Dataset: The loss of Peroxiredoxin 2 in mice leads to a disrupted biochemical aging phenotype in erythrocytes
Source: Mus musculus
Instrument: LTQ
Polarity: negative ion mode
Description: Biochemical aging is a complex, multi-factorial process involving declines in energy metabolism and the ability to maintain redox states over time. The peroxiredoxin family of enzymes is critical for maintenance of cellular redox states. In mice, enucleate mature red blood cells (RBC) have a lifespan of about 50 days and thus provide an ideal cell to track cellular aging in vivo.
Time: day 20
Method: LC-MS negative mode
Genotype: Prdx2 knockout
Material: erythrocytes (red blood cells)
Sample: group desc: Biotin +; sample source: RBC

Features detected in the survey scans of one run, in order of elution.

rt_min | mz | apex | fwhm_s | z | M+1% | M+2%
3.75 | 327.1 | 2.9e3 | 6 | - | - | -
3.75 | 456.5 | 2.6e3 | 13 | - | - | -
3.75 | 484.7 | 1.8e3 | 6 | - | - | -
3.75 | 258.6 | 1.7e3 | 6 | - | - | -
3.75 | 471.9 | 1.4e3 | 2 | - | - | -
3.75 | 338.1 | 1.3e3 | 5 | - | - | -
3.75 | 518.7 | 1.3e3 | 5 | - | - | -
3.75 | 446.8 | 3.3e3 | 1 | 1 | 32 | -
3.75 | 417.5 | 2.0e3 | 6 | - | - | -
3.75 | 462.7 | 1.8e3 | 5 | - | - | -
3.75 | 387.2 | 1.3e3 | 5 | - | - | -
3.76 | 377.0 | 1.8e3 | 4 | - | - | -
3.76 | 449.0 | 1.7e3 | 3 | - | - | -
3.76 | 340.3 | 1.6e3 | 3 | - | - | -
3.76 | 450.7 | 1.6e3 | 7 | - | - | -
3.76 | 472.7 | 1.5e3 | 4 | - | - | -
3.76 | 628.8 | 1.3e3 | 6 | - | - | -
3.77 | 501.9 | 2.2e3 | 6 | - | - | -
3.77 | 206.3 | 2.0e3 | 11 | - | - | -
3.77 | 324.6 | 1.9e3 | 6 | - | - | -
3.77 | 329.6 | 1.5e3 | 2 | - | - | -
3.77 | 323.3 | 1.4e3 | 6 | - | - | -
3.77 | 425.1 | 1.3e3 | 3 | - | - | -
3.78 | 266.3 | 1.8e3 | 5 | - | - | -
3.78 | 301.1 | 7.9e3 | 3 | 1 | 22 | -
3.78 | 268.6 | 2.4e3 | 6 | - | - | -
3.78 | 362.7 | 2.4e3 | 4 | - | - | -
3.78 | 226.1 | 1.9e3 | 8 | - | - | -
3.78 | 313.4 | 1.8e3 | 5 | - | - | -
3.78 | 498.0 | 1.7e3 | 5 | - | - | -
3.78 | 322.8 | 1.6e3 | 10 | - | - | -
3.78 | 409.9 | 1.3e3 | 7 | - | - | -
3.79 | 500.5 | 2.2e3 | 2 | - | - | -
3.79 | 460.8 | 1.9e3 | 5 | - | - | -
3.79 | 445.8 | 1.3e3 | 2 | - | - | -
3.80 | 396.6 | 1.9e3 | 5 | - | - | -
3.80 | 502.9 | 1.8e3 | 3 | - | - | -
3.80 | 429.2 | 1.6e3 | 2 | - | - | -
3.80 | 495.6 | 1.5e3 | 15 | - | - | -
3.80 | 524.3 | 1.4e3 | 5 | - | - | -
3.80 | 308.7 | 1.3e3 | 3 | - | - | -
3.80 | 454.1 | 1.3e3 | 4 | - | - | -
3.81 | 204.2 | 3.5e3 | 3 | - | - | -
3.81 | 280.5 | 3.4e3 | 7 | - | - | -
3.81 | 339.4 | 2.2e3 | 6 | - | - | -
3.81 | 300.4 | 2.0e3 | 7 | - | - | -
3.81 | 370.5 | 1.8e3 | 6 | - | - | -
3.81 | 799.5 | 1.7e3 | 3 | - | - | -
3.81 | 313.7 | 1.7e3 | 3 | - | - | -
3.81 | 601.4 | 1.5e3 | 2 | - | - | -
3.81 | 379.1 | 1.5e3 | 6 | - | - | -
3.81 | 701.2 | 1.3e3 | 5 | - | - | -
3.81 | 380.1 | 1.3e3 | 4 | - | - | -
3.81 | 294.6 | 1.3e3 | 5 | - | - | -
3.81 | 549.0 | 1.8e3 | 2 | - | - | -
3.82 | 343.9 | 2.1e3 | 5 | - | - | -
3.82 | 517.8 | 1.6e3 | 10 | - | - | -
3.82 | 487.1 | 1.5e3 | 3 | - | - | -
3.83 | 439.8 | 1.8e3 | 3 | - | - | -
3.83 | 310.4 | 1.3e3 | 7 | - | - | -
3.84 | 144.4 | 5.2e3 | 4 | - | - | -
3.84 | 249.1 | 2.0e3 | 6 | - | - | -
3.84 | 432.9 | 1.9e3 | 5 | - | - | -
3.84 | 359.0 | 1.9e3 | 6 | - | - | -
3.84 | 512.5 | 1.6e3 | 3 | - | - | -
3.84 | 464.3 | 1.5e3 | 3 | - | - | -
3.84 | 274.1 | 1.5e3 | 12 | - | - | -
3.84 | 401.7 | 1.4e3 | 8 | - | - | -
3.84 | 554.5 | 1.3e3 | 13 | - | - | -
3.84 | 326.6 | 2.3e3 | 7 | - | - | -
3.84 | 370.5 | 2.0e3 | 8 | - | - | -
3.84 | 427.9 | 1.7e3 | 4 | - | - | -
3.84 | 546.6 | 1.5e3 | 12 | - | - | -
3.84 | 442.6 | 1.4e3 | 11 | - | - | -
3.85 | 478.5 | 1.5e3 | 4 | - | - | -
3.85 | 493.7 | 1.3e3 | 5 | - | - | -
3.86 | 418.7 | 2.9e3 | 12 | - | - | -
3.86 | 353.1 | 1.8e3 | 6 | - | - | -
3.87 | 440.6 | 3.2e3 | 22 | - | - | -
3.87 | 502.3 | 1.9e3 | 6 | - | - | -
3.87 | 384.3 | 1.6e3 | 3 | - | - | -
3.87 | 372.7 | 3.4e3 | 28 | - | - | -
3.87 | 194.3 | 3.2e3 | 3 | - | - | -
3.87 | 498.4 | 1.5e3 | 4 | - | - | -
3.87 | 518.5 | 1.5e3 | 2 | - | - | -
3.87 | 399.9 | 1.4e3 | 2 | - | - | -
3.87 | 332.6 | 1.4e3 | 3 | - | - | -
3.87 | 393.7 | 1.3e3 | 4 | - | - | -
3.88 | 315.3 | 2.1e3 | 9 | - | - | -
3.88 | 413.0 | 1.7e3 | 3 | - | - | -
3.88 | 480.6 | 1.6e3 | 1 | - | - | -
3.89 | 398.8 | 2.5e3 | 5 | - | - | -
3.89 | 424.8 | 1.6e3 | 16 | - | - | -
3.89 | 562.5 | 1.5e3 | 4 | - | - | -
3.89 | 454.2 | 1.4e3 | 4 | - | - | -
3.89 | 426.1 | 1.3e3 | 5 | - | - | -
3.89 | 419.7 | 1.3e3 | 5 | - | - | -
3.90 | 350.0 | 2.0e3 | 3 | - | - | -
3.91 | 462.3 | 1.6e3 | 4 | - | - | -
3.91 | 508.9 | 1.3e3 | 6 | - | - | -
3.91 | 220.2 | 2.0e3 | 7 | - | - | -
3.91 | 324.6 | 1.7e3 | 5 | - | - | -
3.91 | 476.6 | 1.6e3 | 7 | - | - | -
3.92 | 308.7 | 2.4e3 | 6 | - | - | -
3.92 | 492.7 | 1.3e3 | 6 | - | - | -
3.93 | 456.6 | 2.3e3 | 6 | - | - | -
3.93 | 603.6 | 2.1e3 | 2 | - | - | -
3.93 | 441.7 | 1.6e3 | 9 | - | - | -
3.93 | 484.6 | 1.6e3 | 8 | - | - | -
3.94 | 144.3 | 5.0e3 | 7 | - | - | -
3.94 | 339.1 | 2.6e3 | 5 | - | - | -
3.94 | 327.0 | 2.3e3 | 6 | - | - | -
3.94 | 540.0 | 1.7e3 | 4 | - | - | -
3.94 | 342.6 | 1.7e3 | 3 | - | - | -
3.94 | 392.9 | 1.6e3 | 7 | - | - | -
3.94 | 260.2 | 1.3e3 | 17 | - | - | -
3.94 | 310.3 | 1.3e3 | 9 | - | - | -
3.94 | 275.0 | 1.9e3 | 13 | - | - | -
3.94 | 223.1 | 1.9e3 | 20 | - | - | -
3.94 | 398.3 | 1.8e3 | 4 | - | - | -
3.94 | 508.5 | 1.7e3 | 2 | - | - | -
3.94 | 477.5 | 1.6e3 | 5 | - | - | -
3.95 | 202.3 | 4.1e3 | 6 | - | - | -
3.95 | 345.2 | 2.2e3 | 5 | 1 | 35 | -
3.95 | 422.8 | 1.9e3 | 3 | - | - | -
3.95 | 350.9 | 1.8e3 | 5 | - | - | -
3.95 | 240.2 | 1.4e3 | 5 | - | - | -
3.95 | 612.6 | 1.3e3 | 9 | - | - | -
3.96 | 440.4 | 3.5e3 | 18 | - | - | -
3.96 | 250.3 | 3.1e3 | 3 | - | - | -
3.96 | 462.6 | 2.3e3 | 7 | - | - | -
3.96 | 540.4 | 1.8e3 | 5 | - | - | -
3.96 | 481.7 | 1.8e3 | 5 | - | - | -
3.96 | 459.4 | 1.6e3 | 8 | - | - | -
3.96 | 373.6 | 1.5e3 | 7 | - | - | -
3.96 | 438.5 | 1.4e3 | 5 | - | - | -
3.96 | 366.7 | 1.4e3 | 4 | - | - | -
3.97 | 298.2 | 9.2e3 | 2 | - | - | -
3.97 | 333.7 | 3.3e3 | 6 | - | - | -
3.97 | 524.0 | 1.6e3 | 5 | - | - | -
3.97 | 350.0 | 1.5e3 | 4 | - | - | -
3.97 | 344.3 | 1.5e3 | 7 | - | - | -
3.97 | 485.4 | 1.4e3 | 4 | - | - | -
3.97 | 713.5 | 1.3e3 | 5 | - | - | -
3.97 | 412.2 | 1.9e3 | 5 | - | - | -
3.97 | 331.6 | 1.7e3 | 4 | - | - | -
3.97 | 426.9 | 1.5e3 | 5 | - | - | -
3.97 | 450.8 | 1.4e3 | 6 | - | - | -
3.97 | 437.4 | 1.4e3 | 5 | - | - | -
3.97 | 562.2 | 1.3e3 | 3 | - | - | -
3.98 | 341.2 | 2.2e3 | 4 | - | - | -
3.98 | 501.7 | 2.0e3 | 14 | - | - | -
3.98 | 432.7 | 1.6e3 | 2 | - | - | -
3.98 | 246.4 | 1.5e3 | 5 | - | - | -
3.98 | 386.7 | 1.5e3 | 10 | - | - | -
3.98 | 385.1 | 1.4e3 | 4 | - | - | -
3.99 | 114.2 | 3.0e3 | 21 | - | - | -
3.99 | 303.1 | 1.7e3 | 9 | - | - | -
3.99 | 305.2 | 1.7e3 | 6 | - | - | -
3.99 | 410.6 | 1.4e3 | 5 | - | - | -
3.99 | 520.4 | 1.4e3 | 5 | - | - | -
3.99 | 447.4 | 1.4e3 | 5 | - | - | -
3.99 | 557.0 | 1.3e3 | 2 | - | - | -
4.00 | 328.3 | 1.9e3 | 5 | - | - | -
4.00 | 342.7 | 1.9e3 | 2 | - | - | -
4.00 | 258.4 | 1.7e3 | 3 | - | - | -
4.00 | 575.8 | 1.7e3 | 3 | - | - | -
4.00 | 619.5 | 1.5e3 | 2 | - | - | -
4.00 | 354.9 | 1.4e3 | 8 | - | - | -
4.00 | 654.7 | 1.4e3 | 3 | - | - | -
4.00 | 489.7 | 1.4e3 | 5 | - | - | -
4.00 | 503.8 | 1.3e3 | 3 | - | - | -
4.00 | 259.2 | 3.5e3 | 4 | - | - | -
4.00 | 326.5 | 2.4e3 | 7 | - | - | -
4.00 | 329.1 | 2.3e3 | 2 | - | - | -
4.00 | 430.7 | 2.2e3 | 1 | - | - | -
4.00 | 419.3 | 1.8e3 | 3 | - | - | -
4.00 | 367.5 | 1.8e3 | 9 | - | - | -
4.00 | 387.5 | 1.7e3 | 5 | - | - | -
4.00 | 435.4 | 1.4e3 | 4 | - | - | -
4.00 | 730.5 | 1.4e3 | 3 | - | - | -
4.00 | 500.6 | 1.3e3 | 5 | - | - | -
4.01 | 193.1 | 2.6e3 | 3 | - | - | -
4.01 | 224.2 | 2.1e3 | 3 | - | - | -
4.01 | 481.1 | 1.8e3 | 3 | - | - | -
4.01 | 404.3 | 1.5e3 | 5 | - | - | -
4.01 | 434.4 | 1.5e3 | 2 | - | - | -
4.01 | 414.4 | 1.3e3 | 4 | - | - | -
4.02 | 313.7 | 3.3e3 | 5 | - | - | -
4.02 | 372.5 | 2.7e3 | 14 | - | - | -
4.02 | 365.3 | 2.2e3 | 11 | - | - | -
4.02 | 484.4 | 1.7e3 | 4 | - | - | -
4.02 | 294.4 | 1.7e3 | 9 | - | - | -
4.02 | 541.2 | 1.5e3 | 2 | - | - | -
4.03 | 313.1 | 8.0e3 | 2 | - | - | -
4.03 | 296.4 | 3.6e3 | 3 | - | - | -
4.03 | 392.6 | 2.5e3 | 4 | - | - | -
4.03 | 643.0 | 2.1e3 | 4 | 1 | 39 | -
4.03 | 433.2 | 2.0e3 | 2 | - | - | -
4.03 | 366.3 | 2.0e3 | 4 | - | - | -
4.03 | 335.6 | 1.9e3 | 7 | - | - | -
4.03 | 754.8 | 1.5e3 | 3 | - | - | -
4.03 | 488.5 | 1.5e3 | 8 | - | - | -
4.03 | 228.3 | 7.9e3 | 3 | - | - | -
4.03 | 215.1 | 5.2e3 | 4 | - | - | -
4.03 | 320.6 | 3.9e3 | 2 | - | - | -
4.03 | 266.7 | 3.8e3 | 3 | - | - | -
4.03 | 309.3 | 3.3e3 | 4 | - | - | -
4.03 | 415.6 | 3.2e3 | 3 | - | - | -
4.03 | 234.1 | 2.7e3 | 3 | - | - | -
4.03 | 272.8 | 2.6e3 | 17 | - | - | -
4.03 | 727.1 | 2.6e3 | 3 | - | - | -
4.03 | 597.9 | 2.3e3 | 6 | - | - | -
4.03 | 381.5 | 2.0e3 | 6 | - | - | -
4.03 | 439.6 | 1.9e3 | 4 | - | - | -
4.03 | 506.0 | 1.9e3 | 3 | - | - | -
4.03 | 401.9 | 1.8e3 | 3 | - | - | -
4.03 | 384.6 | 1.7e3 | 5 | - | - | -
4.03 | 289.1 | 1.6e3 | 4 | - | - | -
4.03 | 379.2 | 1.6e3 | 3 | - | - | -
4.03 | 516.0 | 1.6e3 | 4 | - | - | -
4.03 | 427.8 | 1.5e3 | 4 | - | - | -
4.03 | 349.0 | 1.5e3 | 3 | - | - | -
4.03 | 716.3 | 1.4e3 | 6 | - | - | -
4.03 | 323.0 | 1.4e3 | 3 | - | - | -
4.03 | 343.2 | 1.3e3 | 3 | - | - | -
4.04 | 219.1 | 9.7e3 | 4 | - | - | -
4.04 | 252.2 | 4.8e3 | 3 | - | - | -
4.04 | 275.0 | 3.3e3 | 6 | - | - | -
4.04 | 357.0 | 3.2e3 | 2 | - | - | -
4.04 | 286.6 | 3.0e3 | 10 | - | - | -
4.04 | 468.3 | 2.8e3 | 3 | 1 | 19 | -
4.04 | 569.6 | 2.8e3 | 3 | - | - | -
4.04 | 435.8 | 2.6e3 | 3 | - | - | -
4.04 | 192.1 | 2.6e3 | 6 | - | - | -
4.04 | 613.2 | 2.4e3 | 3 | - | - | -
4.04 | 471.7 | 2.2e3 | 2 | - | - | -
4.04 | 483.0 | 2.1e3 | 3 | - | - | -
4.04 | 412.6 | 2.1e3 | 3 | - | - | -
4.04 | 383.0 | 1.8e3 | 3 | - | - | -
4.04 | 477.2 | 1.7e3 | 10 | - | - | -
4.04 | 542.7 | 1.5e3 | 4 | - | - | -
4.04 | 600.0 | 1.4e3 | 1 | - | - | -
4.04 | 395.6 | 1.4e3 | 3 | - | - | -
4.05 | 253.1 | 1.2e4 | 3 | - | - | -
4.05 | 328.7 | 5.6e3 | 4 | - | - | -
4.05 | 218.0 | 4.7e3 | 4 | - | - | -
4.05 | 250.1 | 4.4e3 | 3 | - | - | -
4.05 | 421.5 | 3.8e3 | 2 | - | - | -
4.05 | 475.4 | 3.7e3 | 3 | 1 | 30 | -
4.05 | 370.6 | 3.6e3 | 3 | - | - | -
4.05 | 687.5 | 2.9e3 | 2 | - | - | -
4.05 | 387.1 | 2.7e3 | 1 | - | - | -
4.05 | 602.3 | 2.4e3 | 4 | - | - | -
4.05 | 738.7 | 2.2e3 | 6 | - | - | -
4.05 | 292.1 | 2.1e3 | 4 | - | - | -
4.05 | 376.3 | 2.0e3 | 6 | - | - | -
4.05 | 456.0 | 1.8e3 | 3 | - | - | -
4.05 | 304.3 | 1.8e3 | 5 | - | - | -
4.05 | 513.8 | 1.8e3 | 6 | - | - | -
4.05 | 448.9 | 1.7e3 | 3 | - | - | -
4.05 | 617.0 | 1.7e3 | 3 | - | - | -
4.05 | 554.8 | 1.6e3 | 9 | - | - | -
4.05 | 445.6 | 1.6e3 | 4 | - | - | -
4.05 | 515.1 | 1.5e3 | 2 | - | - | -
4.05 | 589.9 | 1.3e3 | 8 | - | - | -
4.05 | 710.7 | 1.3e3 | 4 | - | - | -
4.05 | 233.2 | 2.7e3 | 6 | - | - | -
4.05 | 235.1 | 2.6e3 | 14 | - | - | -
4.05 | 472.6 | 2.4e3 | 3 | - | - | -
4.05 | 502.1 | 2.4e3 | 4 | 1 | 51 | -
4.05 | 378.5 | 2.2e3 | 6 | - | - | -
4.05 | 615.6 | 2.2e3 | 6 | - | - | -
4.05 | 499.6 | 2.2e3 | 2 | - | - | -
4.05 | 174.3 | 2.1e3 | 9 | - | - | -
4.05 | 656.2 | 2.0e3 | 2 | - | - | -
4.05 | 444.9 | 2.0e3 | 5 | - | - | -
4.05 | 473.5 | 1.8e3 | 3 | - | - | -
4.05 | 470.9 | 1.7e3 | 6 | - | - | -
4.05 | 609.9 | 1.6e3 | 5 | - | - | -
4.05 | 357.8 | 1.6e3 | 3 | - | - | -
4.05 | 675.8 | 1.4e3 | 4 | - | - | -
4.06 | 300.5 | 4.3e3 | 2 | - | - | -
4.06 | 460.7 | 2.9e3 | 3 | - | - | -
4.06 | 371.4 | 2.7e3 | 3 | - | - | -
4.06 | 487.1 | 1.9e3 | 4 | - | - | -
4.06 | 379.9 | 1.8e3 | 2 | - | - | -
4.06 | 359.5 | 1.4e3 | 3 | - | - | -
4.07 | 747.0 | 2.3e3 | 4 | - | - | -
4.07 | 408.4 | 2.1e3 | 5 | - | - | -
4.07 | 604.1 | 1.9e3 | 4 | - | - | -
4.07 | 466.6 | 1.9e3 | 2 | - | - | -
4.07 | 396.6 | 1.7e3 | 9 | - | - | -
4.07 | 478.1 | 1.7e3 | 6 | - | - | -
4.07 | 553.1 | 1.7e3 | 5 | - | - | -
4.07 | 474.3 | 1.6e3 | 2 | - | - | -
4.07 | 546.6 | 1.6e3 | 5 | - | - | -
4.07 | 501.5 | 1.6e3 | 3 | - | - | -
4.07 | 353.4 | 1.4e3 | 6 | - | - | -
4.07 | 497.5 | 1.4e3 | 2 | - | - | -
4.07 | 509.7 | 1.3e3 | 3 | - | - | -
4.08 | 329.2 | 4.3e3 | 3 | - | - | -
4.08 | 268.3 | 3.2e3 | 10 | - | - | -
4.08 | 511.1 | 1.5e3 | 3 | - | - | -
4.08 | 293.2 | 2.6e3 | 6 | - | - | -
4.08 | 493.6 | 2.1e3 | 2 | - | - | -
4.08 | 338.5 | 2.0e3 | 3 | - | - | -
4.08 | 470.2 | 2.0e3 | 4 | - | - | -
4.08 | 265.0 | 1.5e3 | 3 | - | - | -
4.08 | 352.9 | 1.5e3 | 6 | - | - | -
4.08 | 585.0 | 1.3e3 | 4 | - | - | -
4.09 | 313.2 | 5.0e3 | 2 | - | - | -
4.09 | 664.3 | 5.0e3 | 2 | 1 | 54 | 20
4.09 | 315.1 | 2.4e3 | 3 | - | - | -
4.09 | 686.5 | 2.2e3 | 3 | - | - | -
4.09 | 518.5 | 1.8e3 | 9 | - | - | -
4.09 | 324.8 | 1.7e3 | 4 | - | - | -
4.09 | 397.8 | 1.7e3 | 3 | - | - | -
4.09 | 516.5 | 1.6e3 | 6 | - | - | -
4.09 | 462.3 | 1.3e3 | 2 | - | - | -
4.09 | 286.2 | 1.3e3 | 5 | - | - | -
4.10 | 587.9 | 6.2e3 | 3 | 1 | 31 | -
4.10 | 532.8 | 3.2e3 | 2 | 1 | 29 | -
4.10 | 523.6 | 2.2e3 | 2 | - | - | -
4.10 | 302.5 | 1.7e3 | 9 | - | - | -
4.10 | 586.3 | 1.5e3 | 2 | - | - | -
4.10 | 694.0 | 1.4e3 | 4 | - | - | -
4.10 | 620.9 | 1.3e3 | 2 | - | - | -
4.10 | 350.5 | 2.9e3 | 11 | - | - | -
4.10 | 343.0 | 2.7e3 | 4 | - | - | -
4.10 | 490.7 | 2.0e3 | 6 | - | - | -
4.10 | 474.7 | 1.7e3 | 6 | - | - | -
4.10 | 252.5 | 1.6e3 | 3 | - | - | -
4.10 | 678.4 | 1.6e3 | 3 | - | - | -
4.10 | 653.3 | 1.6e3 | 4 | - | - | -
4.10 | 366.3 | 1.5e3 | 12 | - | - | -
4.10 | 322.6 | 1.4e3 | 4 | - | - | -
4.10 | 362.2 | 1.4e3 | 11 | - | - | -
4.10 | 536.3 | 1.4e3 | 1 | - | - | -
4.10 | 303.9 | 1.3e3 | 3 | - | - | -
4.11 | 356.6 | 4.6e3 | 4 | 1 | 37 | -
4.11 | 258.9 | 2.9e3 | 5 | - | - | -
4.11 | 206.2 | 2.6e3 | 9 | - | - | -
4.11 | 555.9 | 2.2e3 | 3 | - | - | -
4.11 | 406.8 | 1.9e3 | 4 | - | - | -
4.11 | 628.2 | 1.7e3 | 3 | - | - | -
4.11 | 441.6 | 1.6e3 | 4 | - | - | -
4.11 | 476.3 | 1.6e3 | 4 | - | - | -
4.11 | 310.2 | 1.5e3 | 4 | - | - | -
4.11 | 382.3 | 1.4e3 | 3 | - | - | -
4.11 | 492.5 | 1.4e3 | 4 | - | - | -
4.12 | 363.3 | 2.9e3 | 5 | - | - | -
4.12 | 365.3 | 2.6e3 | 4 | - | - | -
4.12 | 286.9 | 2.0e3 | 5 | - | - | -
4.12 | 502.6 | 1.9e3 | 4 | - | - | -
4.12 | 395.9 | 1.7e3 | 4 | - | - | -
4.12 | 657.2 | 1.6e3 | 5 | - | - | -
4.12 | 563.8 | 1.5e3 | 2 | - | - | -
4.12 | 606.3 | 1.4e3 | 8 | - | - | -
4.12 | 594.9 | 1.4e3 | 3 | - | - | -
4.13 | 576.5 | 1.7e3 | 3 | - | - | -
4.13 | 449.3 | 1.7e3 | 3 | - | - | -
4.13 | 324.4 | 1.5e3 | 3 | - | - | -
4.13 | 580.5 | 1.4e3 | 11 | - | - | -
4.13 | 552.7 | 1.3e3 | 4 | - | - | -
4.13 | 325.3 | 2.5e3 | 4 | - | - | -
4.13 | 348.5 | 1.9e3 | 5 | - | - | -
4.13 | 540.3 | 1.7e3 | 4 | - | - | -
4.13 | 307.2 | 1.5e3 | 4 | - | - | -
4.14 | 355.9 | 2.0e3 | 4 | - | - | -
4.14 | 355.1 | 1.8e3 | 8 | - | - | -
4.14 | 362.7 | 1.6e3 | 4 | - | - | -
4.14 | 496.9 | 1.4e3 | 5 | - | - | -
4.15 | 314.8 | 5.1e3 | 2 | 1 | 34 | -
4.15 | 400.8 | 3.6e3 | 8 | - | - | -
4.15 | 329.5 | 2.2e3 | 10 | - | - | -
4.15 | 367.4 | 1.5e3 | 3 | - | - | -
4.15 | 332.5 | 1.5e3 | 7 | - | - | -
4.15 | 520.6 | 1.4e3 | 18 | - | - | -
4.15 | 553.8 | 1.3e3 | 3 | - | - | -
4.15 | 374.9 | 1.3e3 | 4 | - | - | -
4.16 | 252.1 | 2.4e3 | 6 | - | - | -
4.16 | 417.0 | 2.3e3 | 2 | - | - | -
4.16 | 301.0 | 2.9e3 | 5 | - | - | -
4.16 | 262.5 | 1.9e3 | 6 | - | - | -
4.16 | 523.1 | 1.7e3 | 4 | - | - | -
4.16 | 530.3 | 1.3e3 | 4 | - | - | -
4.16 | 321.6 | 1.3e3 | 11 | - | - | -
4.17 | 338.6 | 2.4e3 | 3 | - | - | -
4.17 | 507.1 | 1.6e3 | 4 | - | - | -
4.17 | 238.2 | 1.6e3 | 8 | - | - | -
4.17 | 479.6 | 1.5e3 | 4 | - | - | -
4.17 | 545.4 | 1.4e3 | 3 | - | - | -
4.17 | 395.4 | 1.4e3 | 6 | - | - | -
4.17 | 603.1 | 1.3e3 | 4 | - | - | -
4.17 | 443.5 | 1.3e3 | 5 | - | - | -
4.18 | 524.2 | 2.4e3 | 16 | - | - | -
4.18 | 462.2 | 2.0e3 | 5 | - | - | -
4.18 | 493.9 | 1.7e3 | 10 | - | - | -
4.18 | 564.7 | 1.7e3 | 5 | - | - | -
